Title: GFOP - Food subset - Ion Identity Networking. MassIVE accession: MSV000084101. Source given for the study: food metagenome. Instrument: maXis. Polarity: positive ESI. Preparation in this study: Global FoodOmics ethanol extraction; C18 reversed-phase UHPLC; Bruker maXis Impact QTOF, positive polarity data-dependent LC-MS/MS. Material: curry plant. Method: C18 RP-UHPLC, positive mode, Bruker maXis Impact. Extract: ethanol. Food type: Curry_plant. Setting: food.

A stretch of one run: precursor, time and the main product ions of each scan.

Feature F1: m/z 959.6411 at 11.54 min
|| Ion m/z || I ||
|| 206.1387 || 3 ||
|| 533.3349 || 3 ||
|| 591.3698 || 3 ||
|| 707.4604 || 3 ||
|| 765.4998 || 4 ||
|| 823.5389 || 3 ||
|| 957.6633 || 7 ||
|| 959.6376 || 100 ||

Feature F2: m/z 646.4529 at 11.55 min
|| Ion m/z || I ||
|| 337.1044 || 100 ||
|| 447.2928 || 50 ||
|| 632.4184 || 77 ||
|| 632.7563 || 39 ||

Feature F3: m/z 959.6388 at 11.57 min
|| Ion m/z || I ||
|| 175.1323 || 5 ||
|| 649.4125 || 4 ||
|| 707.4751 || 4 ||
|| 823.5461 || 5 ||
|| 957.1620 || 7 ||
|| 959.6402 || 100 ||

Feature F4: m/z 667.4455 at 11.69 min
|| Ion m/z || I ||
|| 651.4241 || 6 ||
|| 651.7679 || 6 ||
|| 667.4451 || 100 ||

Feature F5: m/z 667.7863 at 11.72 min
|| Ion m/z || I ||
|| 438.2893 || 5 ||
|| 452.7965 || 3 ||
|| 475.2793 || 4 ||
|| 651.4272 || 7 ||
|| 651.7705 || 10 ||
|| 652.1033 || 6 ||
|| 665.5375 || 4 ||
|| 667.7859 || 100 ||

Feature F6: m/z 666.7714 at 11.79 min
|| Ion m/z || I ||
|| 117.0922 || 4 ||
|| 389.2514 || 4 ||
|| 423.7701 || 4 ||
|| 438.2851 || 4 ||
|| 651.4301 || 5 ||
|| 661.4620 || 3 ||
|| 664.5605 || 3 ||
|| 666.7709 || 100 ||

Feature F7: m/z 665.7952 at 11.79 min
|| Ion m/z || I ||
|| 380.2451 || 51 ||
|| 423.2653 || 40 ||
|| 447.2977 || 41 ||
|| 481.3076 || 42 ||
|| 495.2636 || 47 ||
|| 551.3329 || 56 ||
|| 607.3950 || 48 ||
|| 651.4448 || 48 ||
|| 651.7713 || 100 ||
|| 663.5540 || 61 ||

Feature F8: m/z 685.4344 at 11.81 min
|| Ion m/z || I ||
|| 609.3948 || 1 ||
|| 685.4369 || 100 ||

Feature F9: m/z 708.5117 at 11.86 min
|| Ion m/z || I ||
|| 439.2029 || 13 ||
|| 495.2675 || 83 ||
|| 496.2688 || 19 ||
|| 551.3268 || 86 ||
|| 552.3362 || 40 ||
|| 607.3924 || 100 ||
|| 608.3962 || 49 ||
|| 609.3999 || 14 ||
|| 663.4547 || 81 ||
|| 664.4567 || 38 ||

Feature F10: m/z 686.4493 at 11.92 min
|| Ion m/z || I ||
|| 533.3248 || 4 ||
|| 671.1226 || 3 ||
|| 683.4333 || 3 ||
|| 686.4465 || 100 ||

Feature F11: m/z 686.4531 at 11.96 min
|| Ion m/z || I ||
|| 423.2661 || 3 ||
|| 671.1221 || 4 ||
|| 671.7877 || 5 ||
|| 683.4332 || 4 ||
|| 686.4500 || 100 ||

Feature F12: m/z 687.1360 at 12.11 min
|| Ion m/z || I ||
|| 685.4359 || 17 ||
|| 687.1352 || 100 ||
